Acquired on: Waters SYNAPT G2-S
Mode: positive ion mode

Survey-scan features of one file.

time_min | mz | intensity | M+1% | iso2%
3.56 | 401.139 | 1.2e3 | - | -
3.56 | 110.976 | 7.2e2 | - | -
3.56 | 222.110 | 5.8e2 | - | -
3.56 | 319.151 | 3.7e2 | - | -
3.62 | 133.101 | 2.1e3 | - | -
3.62 | 461.105 | 2.0e3 | - | -
3.62 | 201.956 | 1.1e3 | - | -
3.62 | 335.146 | 9.1e2 | - | -
3.62 | 431.188 | 7.8e2 | - | -
3.62 | 195.101 | 7.2e2 | - | -
3.62 | 171.101 | 6.9e2 | - | -
3.62 | 341.156 | 6.6e2 | - | -
3.62 | 379.139 | 4.5e2 | - | -
3.70 | 304.157 | 1.7e3 | - | -
3.70 | 505.129 | 1.3e3 | - | -
3.70 | 321.093 | 1.2e3 | - | -
3.70 | 315.135 | 3.6e2 | - | -
3.76 | 137.061 | 2.3e3 | - | -
3.76 | 259.133 | 4.0e2 | - | -
3.84 | 443.154 | 1.9e3 | - | -
3.84 | 455.187 | 1.2e3 | - | -
3.84 | 285.071 | 4.8e2 | - | -
3.84 | 241.051 | 3.2e2 | - | -
3.90 | 423.125 | 2.7e3 | - | -
3.90 | 273.076 | 2.4e3 | - | -
3.90 | 326.197 | 2.2e3 | - | -
3.90 | 445.110 | 1.7e3 | - | -
3.90 | 421.145 | 1.7e3 | - | -
3.90 | 245.116 | 5.9e2 | - | -
3.90 | 147.081 | 5.3e2 | - | -
3.90 | 287.917 | 3.3e2 | - | -
3.95 | 465.137 | 5.4e2 | - | -
3.95 | 286.921 | 5.3e2 | - | -
3.95 | 252.128 | 5.1e2 | - | -
4.03 | 377.084 | 1.4e3 | - | -
4.03 | 223.131 | 1.0e3 | - | -
4.03 | 136.931 | 9.5e2 | - | -
4.03 | 219.137 | 5.7e2 | - | -
4.03 | 123.117 | 5.5e2 | - | -
4.09 | 331.115 | 3.7e2 | - | -
4.17 | 287.090 | 2.1e3 | - | -
4.17 | 140.069 | 2.1e3 | - | -
4.17 | 221.117 | 1.5e3 | - | -
4.17 | 523.250 | 1.2e3 | - | -
4.17 | 303.079 | 1.0e3 | - | -
4.17 | 153.022 | 3.6e2 | - | -
4.23 | 159.117 | 1.2e3 | - | -
4.23 | 141.070 | 1.0e3 | - | -
4.23 | 143.086 | 7.9e2 | - | -
4.23 | 274.111 | 3.7e2 | - | -
4.23 | 196.976 | 2.7e2 | - | -
4.31 | 193.121 | 2.3e3 | - | -
4.31 | 135.117 | 2.3e3 | - | -
4.31 | 317.098 | 2.1e3 | - | -
4.31 | 247.131 | 1.3e3 | - | -
4.31 | 143.041 | 9.0e2 | - | -
4.31 | 145.063 | 8.8e2 | - | -
4.31 | 153.128 | 8.5e2 | - | -
4.31 | 229.155 | 7.9e2 | - | -
4.31 | 231.138 | 6.9e2 | - | -
4.31 | 175.075 | 5.2e2 | - | -
4.37 | 195.138 | 2.2e3 | - | -
4.37 | 177.128 | 1.6e3 | - | -
4.37 | 268.097 | 7.3e2 | - | -
4.37 | 281.135 | 4.0e2 | - | -
4.43 | 409.182 | 2.4e3 | - | -
4.43 | 229.086 | 2.0e3 | - | -
4.43 | 233.153 | 1.7e3 | - | -
4.43 | 203.070 | 6.5e2 | - | -
4.43 | 355.171 | 6.0e2 | - | -
4.51 | 147.117 | 2.2e3 | - | -
4.51 | 450.174 | 1.9e3 | - | -
4.51 | 301.161 | 1.8e3 | - | -
4.51 | 275.126 | 1.7e3 | - | -
4.51 | 387.161 | 1.4e3 | - | -
4.51 | 431.126 | 6.8e2 | - | -
4.51 | 210.936 | 2.7e2 | - | -
4.56 | 407.165 | 2.5e3 | - | -
4.56 | 227.126 | 1.5e3 | - | -
4.56 | 196.912 | 6.6e2 | - | -
4.56 | 457.106 | 6.4e2 | - | -
4.56 | 193.132 | 5.0e2 | - | -
4.56 | 181.086 | 4.4e2 | - | -
4.56 | 280.098 | 2.5e2 | - | -
4.56 | 220.113 | 2.4e2 | - | -
4.64 | 235.132 | 1.7e3 | - | -
4.64 | 130.967 | 1.4e3 | - | -
4.64 | 247.098 | 1.2e3 | - | -
4.64 | 209.927 | 6.9e2 | - | -
4.64 | 165.070 | 4.9e2 | - | -
4.64 | 138.990 | 4.2e2 | - | -
4.64 | 187.127 | 4.0e2 | - | -
4.64 | 179.105 | 3.8e2 | - | -
4.64 | 143.959 | 3.1e2 | - | -
4.70 | 191.940 | 1.8e3 | - | -
4.70 | 373.146 | 1.6e3 | - | -
4.70 | 486.231 | 1.4e3 | 32 | -
4.70 | 405.116 | 1.3e3 | - | -
4.70 | 290.858 | 6.3e2 | - | -
4.70 | 315.132 | 5.7e2 | - | -
4.70 | 120.082 | 3.1e2 | - | -
4.78 | 457.202 | 2.2e3 | - | -
4.78 | 250.900 | 1.2e3 | - | -
4.78 | 259.093 | 6.9e2 | - | -
4.78 | 227.884 | 5.4e2 | - | -
4.78 | 140.994 | 3.3e2 | - | -
4.84 | 181.933 | 1.1e3 | - | -
4.84 | 400.158 | 8.3e2 | - | -
4.84 | 445.108 | 7.7e2 | - | -
4.84 | 237.934 | 5.4e2 | - | -
4.84 | 223.906 | 4.4e2 | - | -
4.84 | 372.236 | 4.0e2 | - | -
4.84 | 271.094 | 3.8e2 | - | -
4.84 | 152.986 | 3.6e2 | - | -
4.84 | 237.149 | 3.3e2 | - | -
4.84 | 307.862 | 3.2e2 | - | -
4.89 | 165.091 | 2.6e3 | - | -
4.89 | 112.956 | 1.8e3 | - | -
4.89 | 208.944 | 1.6e3 | - | -
4.89 | 167.917 | 1.4e3 | - | -
4.89 | 125.987 | 1.1e3 | - | -
4.89 | 318.227 | 9.7e2 | - | -
4.89 | 144.993 | 8.6e2 | - | -
4.89 | 270.906 | 6.2e2 | - | -
4.89 | 188.937 | 4.0e2 | - | -
4.89 | 102.014 | 3.2e2 | - | -
4.89 | 177.901 | 2.7e2 | - | -
4.89 | 321.135 | 2.1e2 | - | -
4.97 | 125.096 | 1.8e3 | - | -
4.97 | 218.928 | 1.7e3 | 20 | -
4.97 | 370.221 | 1.6e3 | - | -
4.97 | 247.133 | 1.6e3 | - | -
4.97 | 298.048 | 1.4e3 | - | -
4.97 | 467.186 | 1.0e3 | - | -
4.97 | 192.922 | 7.4e2 | - | -
4.97 | 286.921 | 7.4e2 | - | -
4.97 | 239.139 | 5.3e2 | - | -
4.97 | 469.168 | 4.8e2 | - | -
4.97 | 173.096 | 4.1e2 | - | -
4.97 | 311.087 | 3.4e2 | - | -
4.97 | 279.865 | 3.3e2 | - | -
4.97 | 266.140 | 2.7e2 | - | -
5.03 | 209.117 | 2.5e3 | - | -
5.03 | 283.085 | 2.0e3 | - | -
5.03 | 289.102 | 1.5e3 | - | -
5.03 | 180.102 | 1.4e3 | - | -
5.03 | 263.090 | 8.5e2 | - | -
5.03 | 305.100 | 6.6e2 | - | -
5.03 | 285.073 | 6.0e2 | - | -
5.03 | 207.111 | 3.4e2 | - | -
5.11 | 151.923 | 1.6e3 | - | -
5.11 | 192.949 | 1.3e3 | - | -
5.11 | 209.939 | 1.2e3 | - | -
5.11 | 493.165 | 8.5e2 | - | -
5.11 | 131.951 | 8.2e2 | - | -
5.11 | 184.885 | 5.7e2 | - | -
5.11 | 101.940 | 4.9e2 | - | -
5.11 | 223.907 | 4.9e2 | - | -
5.11 | 156.890 | 4.4e2 | - | -
5.11 | 193.931 | 3.3e2 | - | -
5.11 | 197.917 | 3.3e2 | - | -
5.17 | 126.972 | 1.8e3 | - | -
5.17 | 149.024 | 1.5e3 | - | -
5.17 | 159.957 | 1.2e3 | - | -
5.17 | 263.127 | 7.0e2 | - | -
5.17 | 214.916 | 4.6e2 | - | -
5.17 | 131.050 | 4.5e2 | - | -
5.17 | 149.907 | 4.4e2 | - | -
5.17 | 150.915 | 4.3e2 | - | -
5.17 | 246.894 | 4.0e2 | - | -
5.17 | 222.960 | 4.0e2 | - | -
5.25 | 407.130 | 2.7e3 | - | -
5.25 | 245.894 | 2.0e3 | - | -
5.25 | 455.188 | 1.7e3 | - | -
5.25 | 519.219 | 1.3e3 | - | -
5.25 | 233.080 | 1.2e3 | - | -
5.25 | 133.065 | 1.1e3 | - | -
5.25 | 201.888 | 3.8e2 | - | -
5.30 | 297.167 | 2.2e3 | - | -
5.30 | 423.127 | 1.7e3 | - | -
5.30 | 158.962 | 1.2e3 | - | -
5.30 | 114.972 | 8.0e2 | - | -
5.30 | 179.066 | 6.4e2 | - | -
5.30 | 440.076 | 5.7e2 | - | -
5.30 | 299.090 | 5.0e2 | - | -
5.30 | 116.951 | 3.8e2 | - | -
5.30 | 213.923 | 3.7e2 | - | -
5.30 | 307.152 | 3.6e2 | - | -
5.36 | 175.076 | 2.3e3 | - | -
5.36 | 203.107 | 2.0e3 | - | -
5.36 | 295.168 | 1.3e3 | - | -
5.36 | 117.935 | 1.2e3 | - | -
5.36 | 267.055 | 1.0e3 | - | -
5.36 | 210.034 | 4.4e2 | - | -
5.36 | 303.075 | 3.2e2 | - | -
5.36 | 152.987 | 2.7e2 | - | -
5.44 | 236.938 | 1.6e3 | - | -
5.44 | 142.967 | 1.2e3 | - | -
5.44 | 291.121 | 1.1e3 | - | -
5.44 | 273.111 | 1.0e3 | - | -
